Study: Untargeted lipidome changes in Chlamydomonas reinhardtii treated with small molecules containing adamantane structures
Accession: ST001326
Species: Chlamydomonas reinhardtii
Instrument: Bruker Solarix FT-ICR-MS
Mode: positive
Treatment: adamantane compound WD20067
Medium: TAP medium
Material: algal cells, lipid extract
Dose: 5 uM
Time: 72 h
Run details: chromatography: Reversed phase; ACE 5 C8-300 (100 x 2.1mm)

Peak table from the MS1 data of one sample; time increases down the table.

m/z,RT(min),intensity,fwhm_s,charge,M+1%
1940.662,22.58,4.7e6,27,-,-
1819.981,22.58,3.6e6,11,1,150
727.475,22.58,2.2e6,5,-,-
836.454,22.59,4.9e6,11,1,54
1020.597,22.59,4.5e6,7,1,53
1040.549,22.59,3.2e6,7,1,83
1194.495,22.59,2.6e6,13,1,80
418.240,22.59,2.1e6,11,2,44
1194.763,22.60,1.1e7,11,1,74
793.522,22.60,6.5e6,3,-,-
807.518,22.60,5.4e6,15,-,-
1194.674,22.60,2.7e6,6,1,93
1103.515,22.60,2.6e6,17,-,-
912.472,22.60,2.1e6,15,-,-
383.296,22.61,5.3e6,15,2,45
771.481,22.61,5.3e6,15,-,-
1584.970,22.61,3.5e6,11,1,100
965.538,22.61,2.7e6,37,-,-
255.537,22.61,2.5e6,13,-,-
1819.827,22.61,2.1e6,6,-,-
784.539,22.61,2.1e6,17,-,-
752.598,22.61,2.0e6,18,1,53
727.489,22.62,3.7e6,7,-,-
1194.621,22.62,2.7e6,10,1,75
807.477,22.62,2.6e6,13,1,49
383.269,22.64,8.3e6,13,2,45
807.549,22.64,6.9e6,13,1,66
995.576,22.64,3.6e6,37,1,53
836.478,22.64,3.4e6,6,-,-
255.513,22.64,3.2e6,5,3,37
1123.598,22.64,2.7e6,20,-,-
771.412,22.64,2.1e6,13,-,-
834.584,22.65,9.5e6,13,-,-
383.253,22.65,7.8e6,9,2,39
1514.538,22.65,7.3e6,9,1,94
834.509,22.65,3.7e6,11,1,53
1655.712,22.65,3.2e6,6,1,112
587.438,22.65,3.1e6,13,-,-
771.455,22.65,3.0e6,5,-,-
255.510,22.65,2.8e6,13,3,42
